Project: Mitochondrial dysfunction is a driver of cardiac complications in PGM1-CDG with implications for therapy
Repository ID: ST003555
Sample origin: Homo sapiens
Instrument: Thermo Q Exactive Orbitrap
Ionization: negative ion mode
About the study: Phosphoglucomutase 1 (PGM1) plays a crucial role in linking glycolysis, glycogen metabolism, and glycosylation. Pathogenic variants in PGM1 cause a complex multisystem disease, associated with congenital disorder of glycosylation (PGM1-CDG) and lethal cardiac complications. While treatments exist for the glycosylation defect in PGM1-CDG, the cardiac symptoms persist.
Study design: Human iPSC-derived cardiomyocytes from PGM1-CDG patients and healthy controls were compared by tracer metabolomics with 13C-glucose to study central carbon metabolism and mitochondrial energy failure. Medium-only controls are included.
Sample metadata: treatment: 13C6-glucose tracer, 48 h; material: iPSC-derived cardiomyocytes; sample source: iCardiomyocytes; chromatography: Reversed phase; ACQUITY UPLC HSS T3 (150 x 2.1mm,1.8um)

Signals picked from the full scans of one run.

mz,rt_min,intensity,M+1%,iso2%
257.187,25.47,4.4e6,12,-
317.207,25.47,2.2e6,19,-
171.150,25.47,1.7e6,-,-
385.306,25.48,1.2e6,-,-
280.155,25.48,7.5e5,-,-
240.124,25.48,4.9e5,-,-
233.118,25.49,9.4e5,-,-
350.233,25.52,1.1e6,-,-
342.191,25.52,7.3e5,-,-
523.376,25.55,3.8e6,30,-
73.030,25.55,3.7e6,-,-
509.360,25.55,2.8e6,34,-
525.391,25.55,1.6e6,35,-
325.212,25.55,1.1e6,18,-
284.132,25.55,1.0e6,-,-
524.407,25.55,9.3e5,30,-
344.243,25.56,9.6e6,20,-
139.076,25.56,1.8e6,-,-
318.183,25.56,8.3e5,-,-
284.223,25.57,7.1e6,17,-
142.124,25.57,6.0e6,9,-
266.212,25.57,5.1e5,-,-
198.150,25.58,2.6e6,14,-
343.259,25.59,1.3e7,19,2
283.239,25.59,3.5e6,16,-
222.113,25.59,7.5e5,-,-
511.376,25.60,1.3e6,-,-
510.392,25.60,7.7e5,44,-
319.215,25.60,5.5e5,-,-
320.199,25.60,5.0e5,-,-
337.285,25.60,1.1e6,-,-
427.354,25.60,4.8e5,-,-
342.300,25.62,1.3e7,22,-
339.228,25.63,1.9e6,23,-
211.134,25.68,1.1e7,13,-
73.030,25.68,3.6e6,-,-
145.087,25.68,1.7e6,-,-
219.143,25.69,6.7e5,-,-
194.119,25.69,5.9e5,-,-
183.139,25.70,1.8e6,12,-
127.001,25.72,1.8e6,-,-
338.196,25.73,9.2e5,-,-
267.207,25.73,7.7e5,-,-
302.197,25.74,1.9e6,16,-
328.285,25.75,1.1e7,20,-
201.150,25.75,1.6e6,-,-
196.171,25.76,1.3e6,-,-
193.123,25.76,5.5e5,-,-
223.020,25.78,1.6e6,-,-
142.020,25.78,1.1e6,-,-
73.030,25.79,3.4e6,-,-
327.228,25.80,2.0e6,-,-
262.144,25.83,6.3e5,-,-
371.254,25.84,2.6e6,20,-
73.030,25.86,3.6e6,-,-
298.165,25.86,1.4e6,17,-
223.134,25.86,1.2e6,-,-
242.176,25.87,1.5e7,15,-
312.217,25.87,2.7e6,18,-
354.191,25.88,1.3e6,-,-
252.197,25.89,1.8e6,17,-
292.155,25.89,1.7e6,18,-
359.254,25.90,2.3e6,21,-
526.386,25.90,5.6e5,-,-
335.210,25.91,5.2e5,-,-
102.056,25.92,3.1e6,-,-
251.213,25.92,1.5e6,-,-
298.274,25.92,1.3e6,19,-
325.201,25.92,1.3e6,-,-
240.124,25.92,5.7e5,-,-
155.108,25.92,5.0e5,-,-
264.196,25.93,3.5e6,17,-
239.059,25.94,2.2e6,-,-
308.186,25.94,1.3e6,19,-
329.244,25.95,3.3e6,19,-
310.202,25.96,1.1e7,19,-
327.264,25.96,7.1e5,-,-
228.160,25.97,7.3e6,-,-
192.139,25.97,4.0e6,14,-
240.197,25.97,7.7e5,-,-
73.030,25.98,3.2e6,-,-
357.238,25.98,1.6e6,20,-
186.150,25.98,7.9e5,-,-
415.317,25.98,6.9e5,-,-
293.223,25.98,6.7e5,-,-
223.028,25.99,6.6e5,-,-
229.164,26.00,8.9e5,-,-
181.123,26.01,1.0e6,-,-
329.215,26.01,8.0e5,-,-
316.212,26.02,1.6e6,17,-
335.233,26.03,1.1e6,24,-
281.223,26.04,4.0e6,18,-
334.249,26.05,7.1e6,19,-
561.403,26.05,7.7e5,40,-
208.134,26.06,6.3e6,11,-
401.338,26.06,1.1e6,25,-
384.238,26.06,7.6e5,-,-
223.083,26.06,6.3e5,-,-
292.191,26.07,3.0e6,19,-
299.186,26.07,1.1e6,-,-
